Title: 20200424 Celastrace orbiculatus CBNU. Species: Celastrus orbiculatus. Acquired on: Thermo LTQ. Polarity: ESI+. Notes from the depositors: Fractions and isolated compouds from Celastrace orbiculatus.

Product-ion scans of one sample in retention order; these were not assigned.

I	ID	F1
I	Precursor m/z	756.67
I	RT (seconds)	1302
671.58	100
689.59	82
653.46	17
447.32	11
707.57	9
463.56	7
461.49	7
429.35	6
407.39	6
635.56	5
545.22	3
349.24	2
365.34	1
445.42	1
672.69	1
527.47	1
$$$$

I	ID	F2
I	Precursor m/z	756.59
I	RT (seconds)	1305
671.61	100
689.54	93
653.54	14
447.27	12
707.65	9
463.32	8
461.50	6
635.65	4
429.44	4
407.37	2
331.42	1
419.38	1
337.56	1
557.67	1
349.36	1
529.18	1
475.59	1
724.60	1
305.36	1
381.36	1
$$$$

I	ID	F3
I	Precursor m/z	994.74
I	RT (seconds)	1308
927.77	100
657.63	89
639.53	81
621.57	72
909.79	69
713.65	50
449.40	50
429.32	18
595.54	17
945.72	16
531.41	10
909.15	10
443.62	8
603.64	8
671.66	8
515.26	8
431.37	8
405.34	7
613.66	6
927.12	6
533.45	6
425.52	6
885.92	6
561.41	5
565.51	5
451.25	5
519.71	4
577.63	4
$$$$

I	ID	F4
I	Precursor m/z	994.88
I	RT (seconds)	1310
657.49	100
639.51	97
927.75	79
909.77	69
449.36	54
713.59	50
621.71	40
515.27	26
533.32	9
671.69	9
653.58	8
595.70	8
319.36	7
579.58	7
443.46	7
891.75	7
431.19	6
469.62	6
945.87	6
425.84	5
603.46	5
375.25	5
752.81	5
731.57	5
279.34	5
413.51	5
389.55	5
429.48	5
$$$$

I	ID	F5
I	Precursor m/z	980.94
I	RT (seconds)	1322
657.52	100
639.58	60
449.41	52
913.66	46
699.72	37
895.83	24
621.60	22
429.40	14
515.16	9
443.30	9
711.60	8
603.71	7
533.12	6
513.34	5
495.54	5
415.42	5
927.43	5
673.49	4
551.58	4
559.55	4
425.53	3
405.55	3
595.64	3
431.57	3
453.62	3
531.11	3
303.23	3
469.50	3
$$$$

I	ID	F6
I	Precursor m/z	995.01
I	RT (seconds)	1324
657.48	100
909.73	98
639.61	94
927.67	88
449.40	76
713.65	39
621.44	24
945.81	21
411.25	10
515.44	10
603.41	9
429.32	8
497.53	7
365.43	7
481.42	7
413.37	6
567.48	6
891.75	6
659.58	6
437.53	6
595.49	6
941.95	5
373.37	5
613.55	5
407.55	5
699.77	5
425.45	4
503.44	4
$$$$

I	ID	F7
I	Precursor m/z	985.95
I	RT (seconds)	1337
967.83	100
968.91	45
941.86	14
942.96	9
935.97	5
729.55	5
936.87	3
953.89	3
730.52	3
740.96	3
954.82	3
923.91	3
918.20	2
657.31	1
925.12	1
911.28	1
$$$$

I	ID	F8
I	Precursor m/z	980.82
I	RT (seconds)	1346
913.48	100
895.74	71
639.61	65
699.54	54
657.58	49
449.43	45
429.64	22
443.47	19
431.40	16
613.73	13
621.53	11
587.60	9
717.59	8
451.16	8
377.24	8
931.75	7
433.72	7
515.69	7
689.70	7
513.20	6
295.14	5
355.29	5
729.50	5
711.77	5
407.60	4
603.15	4
329.35	4
523.50	4
$$$$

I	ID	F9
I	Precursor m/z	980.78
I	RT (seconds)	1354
657.56	100
913.81	100
895.71	74
639.54	65
699.62	41
621.62	34
449.34	28
531.25	11
513.26	11
443.32	10
931.83	9
431.56	8
331.39	7
567.51	6
613.60	6
515.48	5
473.58	5
559.85	5
603.58	5
877.75	5
595.51	4
429.41	4
927.88	4
345.23	4
495.70	4
497.43	4
469.41	4
577.69	3
$$$$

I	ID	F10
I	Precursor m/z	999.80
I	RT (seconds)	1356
981.88	100
982.87	28
955.87	20
957.04	9
950.06	7
967.61	5
938.14	4
780.84	3
951.00	3
754.04	2
729.67	2
730.74	2
938.78	2
779.68	2
711.77	1
$$$$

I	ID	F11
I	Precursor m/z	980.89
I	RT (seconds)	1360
639.55	100
913.80	86
657.58	84
699.62	57
449.28	47
895.81	40
621.47	29
595.60	16
931.69	11
671.81	10
603.61	9
443.33	7
431.44	7
577.65	6
331.24	6
321.29	6
417.16	6
515.57	6
429.40	5
689.36	5
389.40	5
339.10	4
313.40	4
381.38	4
696.61	4
347.53	4
369.12	4
555.63	4
$$$$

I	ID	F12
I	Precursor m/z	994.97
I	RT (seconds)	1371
657.52	100
449.30	72
927.73	70
909.76	64
639.54	49
621.55	35
713.58	24
313.37	10
531.35	9
443.51	8
891.74	8
689.82	7
533.44	7
429.32	7
497.35	6
469.40	6
515.31	6
559.59	6
623.90	5
301.23	5
513.48	4
699.79	4
945.53	4
699.10	4
357.24	4
495.50	4
645.35	3
952.27	3
$$$$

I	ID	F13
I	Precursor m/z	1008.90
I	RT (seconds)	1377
657.64	100
941.80	76
639.59	73
923.67	57
621.72	28
727.50	24
429.45	22
613.61	19
610.29	16
351.50	13
745.64	12
325.47	12
305.38	12
497.42	10
449.43	9
977.66	9
577.63	9
561.58	9
959.71	8
752.33	8
898.10	7
615.18	7
735.76	7
527.51	7
643.22	6
515.24	6
415.23	6
399.32	5
$$$$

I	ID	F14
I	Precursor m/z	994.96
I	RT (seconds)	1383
639.66	100
909.76	98
927.76	83
657.55	78
713.73	59
621.58	57
449.39	57
945.55	17
369.46	16
389.24	13
743.61	11
585.44	9
469.42	8
371.51	8
675.59	7
689.17	7
303.16	7
429.46	6
565.41	6
595.68	6
517.49	5
497.76	5
461.55	5
325.10	5
513.29	5
535.26	5
659.44	5
603.72	4
$$$$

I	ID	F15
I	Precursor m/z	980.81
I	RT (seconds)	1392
657.62	100
895.75	98
639.63	96
913.61	81
699.74	73
449.39	63
621.52	43
931.76	28
595.72	17
443.39	13
877.77	12
603.48	11
515.39	10
451.45	10
331.19	9
431.49	8
433.48	6
583.62	6
399.42	5
932.43	5
317.28	5
513.38	5
547.72	4
577.67	4
531.65	4
425.54	4
448.78	4
962.92	4
$$$$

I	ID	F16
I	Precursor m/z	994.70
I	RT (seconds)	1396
927.76	100
657.66	69
639.53	58
713.66	56
909.88	49
621.57	47
449.38	33
429.48	15
657.06	13
487.29	13
359.48	10
425.49	9
603.59	8
497.23	8
395.60	7
892.15	6
671.53	6
455.14	6
635.54	6
450.73	5
387.35	5
481.38	5
303.33	5
451.48	5
281.23	5
433.59	5
513.70	4
687.57	4
$$$$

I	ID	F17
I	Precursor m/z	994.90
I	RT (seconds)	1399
657.58	100
927.79	72
639.56	66
909.69	50
713.72	47
449.33	46
621.56	28
945.71	12
331.34	9
603.39	7
531.44	7
451.54	7
389.22	6
671.52	5
891.81	5
515.41	4
577.81	4
431.30	3
640.22	3
413.46	3
319.37	3
533.59	3
493.78	3
479.33	3
429.61	3
481.60	2
547.72	2
513.46	2
$$$$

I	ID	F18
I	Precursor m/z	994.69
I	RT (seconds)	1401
657.56	100
927.65	88
909.63	83
639.50	83
621.60	68
713.53	56
449.40	46
891.69	15
595.84	14
429.35	13
687.73	11
515.34	10
331.30	10
431.16	7
731.78	7
389.27	7
711.60	6
653.59	6
425.57	6
531.37	6
443.22	5
603.48	5
433.17	5
417.82	5
317.22	5
413.57	5
570.78	5
497.49	5
$$$$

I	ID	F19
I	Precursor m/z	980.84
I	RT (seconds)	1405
657.61	100
913.55	84
449.40	69
639.51	68
895.78	52
699.65	47
621.69	43
515.47	16
603.71	12
711.61	11
595.64	10
371.29	10
405.57	8
389.34	8
470.95	7
497.33	6
481.76	5
547.26	5
425.49	5
451.70	4
429.44	4
409.10	4
359.59	4
431.56	4
559.52	4
931.65	4
443.46	4
325.43	3
$$$$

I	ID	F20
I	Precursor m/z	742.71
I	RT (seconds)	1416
657.55	100
675.48	64
449.38	25
461.37	18
639.57	16
621.71	7
531.39	5
676.61	4
407.43	3
447.38	3
658.39	3
349.13	2
533.31	2
473.48	2
429.38	2
451.30	1
387.19	1
411.45	1
462.51	1
513.53	1
$$$$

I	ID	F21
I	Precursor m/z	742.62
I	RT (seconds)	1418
657.60	100
675.59	66
449.48	23
639.65	19
461.40	14
621.66	4
429.39	3
531.14	3
674.94	3
448.88	2
389.48	2
613.65	2
447.20	2
513.46	2
349.18	2
407.43	1
431.52	1
693.76	1
443.45	1
595.69	1
433.39	1
$$$$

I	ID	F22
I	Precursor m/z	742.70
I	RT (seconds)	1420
657.56	100
675.59	48
449.38	22
639.60	18
461.39	14
621.59	6
674.94	5
531.43	4
693.58	4
658.38	4
407.26	3
640.49	2
429.23	2
676.45	2
603.82	2
487.49	2
577.80	2
533.48	2
462.40	1
349.17	1
447.50	1
473.65	1
443.25	1
450.24	1
$$$$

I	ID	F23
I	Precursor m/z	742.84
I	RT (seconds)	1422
657.56	100
675.47	56
449.39	28
639.51	20
658.57	17
461.40	12
676.63	10
531.29	4
693.61	4
450.41	4
462.43	3
621.60	3
640.62	3
349.31	3
429.36	3
389.25	2
443.52	2
613.56	2
431.40	2
724.66	1
407.36	1
331.31	1
447.22	1
425.50	1
622.58	1
689.49	1
$$$$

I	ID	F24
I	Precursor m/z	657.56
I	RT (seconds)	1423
639.60	100
621.60	41
497.35	20
595.57	16
603.40	14
449.25	13
389.35	10
577.55	10
387.22	9
443.54	9
429.39	9
638.96	8
453.53	8
265.24	8
451.53	8
469.46	6
425.60	6
613.57	5
289.03	5
311.35	5
495.37	5
263.13	5
373.42	4
479.37	4
405.46	4
222.98	4
435.52	4
487.27	4
$$$$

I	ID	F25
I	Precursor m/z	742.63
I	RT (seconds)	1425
657.49	100
675.48	66
449.35	30
639.62	17
461.43	14
531.29	6
621.57	4
447.42	3
515.46	2
693.61	2
443.45	2
349.34	2
429.40	2
407.35	2
658.60	2
481.42	1
389.33	1
603.56	1
676.62	1
513.17	1
$$$$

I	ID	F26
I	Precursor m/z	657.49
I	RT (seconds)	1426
639.50	100
621.60	45
595.57	19
613.70	16
443.31	12
497.45	11
429.42	11
265.16	10
603.47	10
451.39	10
449.43	10
515.40	9
431.57	8
479.33	8
405.35	7
577.47	6
331.40	6
425.49	5
487.39	5
329.32	5
441.48	5
433.43	4
435.43	4
419.48	4
477.53	4
387.35	4
263.54	4
529.40	4
$$$$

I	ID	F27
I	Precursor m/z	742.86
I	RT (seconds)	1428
657.50	100
675.48	62
449.30	30
658.65	22
639.51	19
461.38	18
676.49	17
640.54	7
450.42	6
621.48	5
462.44	4
349.36	3
693.65	3
407.42	3
622.64	2
531.39	2
429.35	2
265.32	2
447.41	1
443.40	1
431.18	1
331.37	1
513.42	1
515.64	1
$$$$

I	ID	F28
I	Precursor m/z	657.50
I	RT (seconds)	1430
639.65	100
621.65	35
613.60	13
595.62	11
443.44	11
603.64	8
577.76	6
449.32	6
515.32	6
425.61	6
265.16	6
469.58	6
313.37	6
513.52	5
389.49	4
453.31	4
497.52	4
435.50	4
429.34	4
359.40	4
387.21	4
533.45	4
411.39	3
415.39	3
291.30	3
345.73	3
369.38	3
385.59	3
$$$$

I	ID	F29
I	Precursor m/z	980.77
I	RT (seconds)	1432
657.60	100
639.58	90
913.79	88
895.68	59
449.36	50
699.59	41
621.54	35
931.74	9
429.39	8
603.61	8
515.53	8
577.55	7
513.49	7
877.71	6
443.43	6
331.32	6
531.38	5
431.33	5
425.43	5
587.33	5
595.60	4
671.56	4
405.35	4
497.45	4
717.69	3
613.59	3
343.12	2
371.44	2
$$$$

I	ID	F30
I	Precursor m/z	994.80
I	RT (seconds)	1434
657.53	100
927.79	90
639.52	71
909.84	55
449.33	49
713.62	44
621.51	44
945.72	12
431.47	10
595.60	8
603.60	7
909.23	7
671.57	6
429.46	6
731.66	6
513.31	5
927.16	5
497.41	5
469.37	4
413.51	4
941.71	4
531.53	4
515.49	4
389.26	4
533.39	3
331.23	3
585.41	3
891.89	3
$$$$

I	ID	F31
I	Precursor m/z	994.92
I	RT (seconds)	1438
657.57	100
927.76	91
639.56	72
909.68	64
449.43	47
713.58	45
621.55	42
515.40	12
443.42	11
945.76	10
497.47	6
425.48	5
531.47	5
331.33	5
431.40	5
429.31	4
389.40	4
671.60	4
603.53	3
891.81	3
601.41	3
469.48	3
595.47	3
899.68	3
387.35	2
559.58	2
533.54	2
413.45	2
$$$$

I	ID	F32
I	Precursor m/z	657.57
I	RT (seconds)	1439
639.64	100
621.50	24
449.34	21
595.61	14
443.38	9
293.28	9
477.37	7
425.50	6
371.18	6
469.64	6
577.65	5
343.47	5
241.25	5
603.49	5
193.23	5
547.48	4
387.29	4
385.55	3
473.64	3
429.28	3
235.30	3
329.33	3
411.81	3
199.23	3
497.31	3
597.50	3
513.65	3
389.43	3
$$$$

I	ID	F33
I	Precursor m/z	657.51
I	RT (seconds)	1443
639.62	100
621.56	27
443.45	12
449.46	11
425.47	8
613.53	8
429.39	5
603.60	5
513.52	4
445.23	4
487.73	4
269.20	4
433.58	4
471.62	4
261.02	4
451.42	4
231.34	4
389.40	3
427.25	3
263.27	3
343.24	3
329.39	3
277.09	3
313.27	3
217.28	3
503.78	3
281.25	2
275.10	2
$$$$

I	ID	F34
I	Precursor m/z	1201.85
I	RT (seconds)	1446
863.69	100
621.55	72
1201.86	60
603.60	51
959.80	46
941.79	44
923.74	28
881.72	25
639.59	15
479.48	15
559.51	15
879.64	10
577.79	10
1183.90	9
497.44	8
585.50	7
845.91	7
849.75	5
367.39	5
387.34	3
605.47	3
541.80	3
973.86	3
444.72	3
595.60	2
377.51	2
433.41	2
819.81	2
$$$$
